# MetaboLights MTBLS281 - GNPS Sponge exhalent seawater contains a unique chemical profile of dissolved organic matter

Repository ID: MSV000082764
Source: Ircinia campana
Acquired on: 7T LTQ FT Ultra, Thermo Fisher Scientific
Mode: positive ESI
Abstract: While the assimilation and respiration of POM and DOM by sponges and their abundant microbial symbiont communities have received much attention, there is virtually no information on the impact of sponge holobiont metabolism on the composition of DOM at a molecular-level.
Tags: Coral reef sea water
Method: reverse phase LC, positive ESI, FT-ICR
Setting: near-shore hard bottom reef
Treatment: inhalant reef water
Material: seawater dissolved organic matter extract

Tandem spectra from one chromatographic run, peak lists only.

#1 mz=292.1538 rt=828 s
(198.1797 39)
(218.8161 48)
(220.2313 33)
(228.1382 43)
(231.0383 45)
(232.2747 79)
(245.1653 34)
(245.9572 261)
(247.0088 201)
(248.0770 83)
(250.3171 35)
(256.1538 47)
(259.9664 76)
(263.9476 115)
(264.9702 59)
(273.0841 71)
(274.0489 1000)
(274.9187 168)

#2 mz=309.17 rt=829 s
(219.0693 45)
(226.9646 53)
(231.1340 30)
(245.1351 62)
(249.0993 127)
(253.1305 58)
(263.0831 168)
(264.1613 32)
(265.0320 57)
(273.1501 202)
(281.1047 67)
(291.0662 1000)
(292.0989 64)

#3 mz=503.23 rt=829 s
(311.8698 32)
(325.0107 45)
(369.1748 35)
(411.2429 33)
(421.0905 37)
(440.2118 37)
(441.1969 89)
(443.1425 33)
(449.2971 53)
(457.1863 105)
(459.1810 129)
(467.0724 230)
(470.8918 34)
(484.9766 1000)
(485.7672 146)

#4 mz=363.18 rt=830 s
(161.0786 32)
(235.2256 62)
(271.0906 31)
(281.1760 30)
(285.1367 37)
(299.0510 82)
(301.1230 38)
(303.0868 84)
(317.0105 140)
(318.0799 46)
(319.1619 94)
(327.0089 197)
(335.0745 74)
(344.2292 57)
(345.0629 1000)
(346.0096 123)

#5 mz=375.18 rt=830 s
(287.0177 39)
(293.1930 35)
(299.1981 34)
(311.2703 113)
(313.0733 69)
(314.0848 43)
(315.1174 60)
(321.2298 42)
(328.2303 49)
(329.0902 205)
(330.1895 54)
(331.0681 115)
(339.2368 183)
(346.1205 40)
(347.2591 134)
(356.1479 209)
(357.1166 1000)
(358.1243 117)

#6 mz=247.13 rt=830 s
(147.0657 32)
(172.9438 33)
(175.0028 30)
(177.0325 112)
(187.0480 117)
(189.0935 1000)
(190.9867 247)
(201.0600 103)
(202.9715 40)
(204.9414 93)
(210.9964 53)
(219.0445 150)
(229.0153 811)

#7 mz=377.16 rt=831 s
(298.9817 30)
(313.0790 62)
(315.1726 32)
(323.1870 35)
(330.2019 35)
(331.1250 133)
(332.2030 33)
(333.0868 45)
(341.1448 159)
(345.0894 35)
(349.2940 40)
(358.2308 249)
(359.0515 1000)
(360.1123 90)

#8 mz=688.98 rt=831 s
(327.2701 70)
(573.2227 52)
(626.1813 104)
(627.0161 73)
(628.1055 65)
(629.4078 64)
(642.2624 105)
(645.1204 181)
(646.1138 90)
(652.0899 168)
(652.9636 161)
(653.5398 106)
(662.1625 72)
(670.1836 705)
(671.1218 1000)
(672.2672 59)
(679.6036 69)
(680.5580 74)

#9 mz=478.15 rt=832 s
(415.2293 48)
(431.0768 35)
(432.1163 36)
(433.1376 71)
(441.1359 81)
(442.1042 572)
(459.2014 331)
(460.0107 1000)
(461.0634 134)

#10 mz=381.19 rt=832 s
(299.1046 43)
(301.1456 34)
(317.2268 57)
(321.2269 77)
(327.2574 39)
(335.0185 126)
(336.1086 80)
(337.1423 94)
(338.2343 32)
(345.0703 159)
(353.1947 44)
(363.0503 1000)
(364.1214 95)

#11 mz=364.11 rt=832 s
(159.0599 103)
(201.1915 244)
(202.0536 69)
(219.0133 137)
(220.1331 135)
(245.1446 80)
(264.9791 72)
(301.1342 89)
(304.1469 65)
(317.2172 143)
(318.1244 120)
(319.1666 245)
(327.1102 124)
(328.1874 74)
(328.9687 250)
(345.2148 626)
(346.1117 1000)
(347.1467 464)

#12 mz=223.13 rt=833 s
(121.0104 30)
(125.0056 118)
(139.0015 771)
(149.0309 51)
(159.0380 36)
(161.0648 41)
(163.0522 196)
(164.9595 71)
(167.1160 100)
(177.0258 280)
(177.9822 51)
(179.1424 55)
(180.9717 109)
(187.1067 45)
(194.9791 159)
(204.9578 1000)
(206.1281 40)

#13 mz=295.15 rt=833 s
(166.9401 32)
(195.1230 30)
(217.1004 38)
(230.9832 59)
(235.1491 121)
(247.1223 46)
(249.0965 198)
(249.9989 64)
(251.0887 43)
(253.1686 44)
(259.0310 156)
(263.0506 73)
(265.2182 30)
(267.0459 98)
(274.0710 41)
(276.1069 46)
(277.0459 1000)
(277.9742 96)

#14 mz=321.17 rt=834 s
(243.2592 34)
(247.0071 31)
(257.0577 83)
(261.0426 56)
(275.1449 143)
(277.0650 40)
(279.0845 32)
(284.9866 146)
(293.0669 58)
(303.0860 1000)
(304.0224 65)

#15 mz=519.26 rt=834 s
(374.2270 44)
(391.3423 32)
(411.2213 33)
(437.1224 33)
(439.0551 71)
(455.2130 52)
(456.3345 41)
(457.1538 58)
(465.1255 43)
(473.1639 126)
(474.0439 39)
(475.1119 73)
(483.0014 211)
(487.2789 42)
(501.1475 1000)
(502.1005 163)
(509.7720 41)

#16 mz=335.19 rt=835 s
(253.2047 30)
(271.2636 38)
(273.1381 55)
(275.0904 52)
(289.0137 109)
(299.0334 125)
(307.1070 37)
(317.0878 1000)
(318.1307 52)

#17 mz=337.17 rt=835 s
(273.2020 58)
(275.1599 34)
(277.1781 44)
(283.1682 42)
(291.1873 103)
(292.1447 61)
(293.2582 58)
(301.1053 273)
(305.2768 38)
(309.0507 51)
(318.2052 40)
(319.0419 1000)
(320.2145 83)

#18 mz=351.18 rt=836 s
(287.1696 46)
(291.0068 53)
(297.0023 42)
(305.1053 106)
(315.0659 177)
(333.0617 1000)
(334.1411 91)

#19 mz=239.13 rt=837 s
(136.9819 83)
(153.1319 55)
(161.1590 43)
(163.1917 38)
(179.0324 116)
(181.0829 63)
(193.0877 101)
(197.0260 180)
(203.1309 49)
(211.1144 71)
(221.0449 1000)

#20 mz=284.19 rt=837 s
(210.1011 98)
(238.0762 63)
(239.0269 1000)
(240.1152 55)
(248.1977 32)
(256.0800 51)
(266.0763 399)
(267.0138 157)

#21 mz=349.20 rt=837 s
(267.1418 35)
(271.0889 36)
(285.1948 48)
(288.9081 81)
(303.0917 152)
(304.3070 40)
(305.0522 76)
(307.0822 50)
(313.0126 206)
(317.1879 33)
(330.2558 68)
(331.1526 1000)
(331.9771 57)

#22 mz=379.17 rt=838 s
(289.1389 31)
(297.0930 34)
(315.0729 134)
(317.0354 56)
(318.9998 56)
(333.0596 183)
(334.1732 41)
(335.1276 31)
(343.1004 181)
(351.1516 53)
(360.2034 60)
(361.1059 1000)
(362.0131 110)

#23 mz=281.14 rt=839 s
(184.9926 49)
(193.1415 38)
(197.0592 30)
(203.1967 55)
(216.9683 33)
(221.1294 102)
(223.0522 32)
(225.2754 31)
(235.2170 157)
(237.0181 54)
(239.0525 97)
(245.2051 194)
(249.1304 35)
(253.0407 84)
(263.0698 1000)
(264.1955 56)

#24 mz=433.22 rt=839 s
(306.1159 33)
(369.0606 93)
(371.1378 37)
(372.9264 39)
(387.1551 110)
(387.9022 49)
(389.2449 49)
(397.1469 168)
(401.2997 35)
(405.1992 35)
(414.1363 65)
(415.0499 1000)
(416.0745 113)

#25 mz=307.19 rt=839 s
(229.0557 33)
(243.1745 45)
(245.0506 39)
(247.0849 73)
(261.1130 132)
(262.1481 50)
(263.0851 34)
(271.0822 125)
(279.2112 45)
(288.0538 50)
(289.1430 1000)
(290.0074 76)

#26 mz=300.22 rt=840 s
(174.0215 74)
(226.1520 478)
(240.1500 1000)
(254.0818 57)
(255.0998 44)
(256.9330 42)
(264.0310 55)
(264.9930 43)
(272.0623 67)
(272.9834 44)
(282.0332 413)
(282.9732 264)
(300.2207 57)

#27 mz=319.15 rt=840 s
(231.0798 33)
(245.1095 48)
(255.1089 61)
(257.2162 64)
(259.1205 60)
(273.1014 132)
(274.2425 31)
(277.1940 48)
(283.1728 143)
(291.2002 68)
(301.0698 1000)

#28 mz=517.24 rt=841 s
(434.5266 30)
(435.3235 33)
(443.2881 49)
(452.9407 35)
(455.2860 33)
(463.1411 41)
(471.2231 72)
(472.2495 39)
(472.8316 59)
(480.5760 34)
(481.1297 151)
(481.8253 32)
(498.3730 34)
(499.0943 1000)
(500.1325 145)

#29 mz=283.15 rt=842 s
(183.0045 36)
(195.1182 32)
(209.0224 55)
(221.1514 54)
(223.1003 136)
(225.1350 46)
(237.0028 156)
(238.1352 44)
(238.9974 58)
(240.9850 81)
(247.0772 167)
(251.0511 37)
(255.1409 85)
(265.0498 1000)
(266.1142 86)

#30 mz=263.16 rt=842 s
(174.9394 47)
(189.0144 58)
(199.0668 32)
(201.0946 37)
(203.0951 81)
(205.0933 36)
(217.0780 211)
(218.0020 38)
(218.9858 32)
(220.9221 134)
(227.0127 62)
(234.9847 82)
(245.0374 1000)
(246.0440 89)
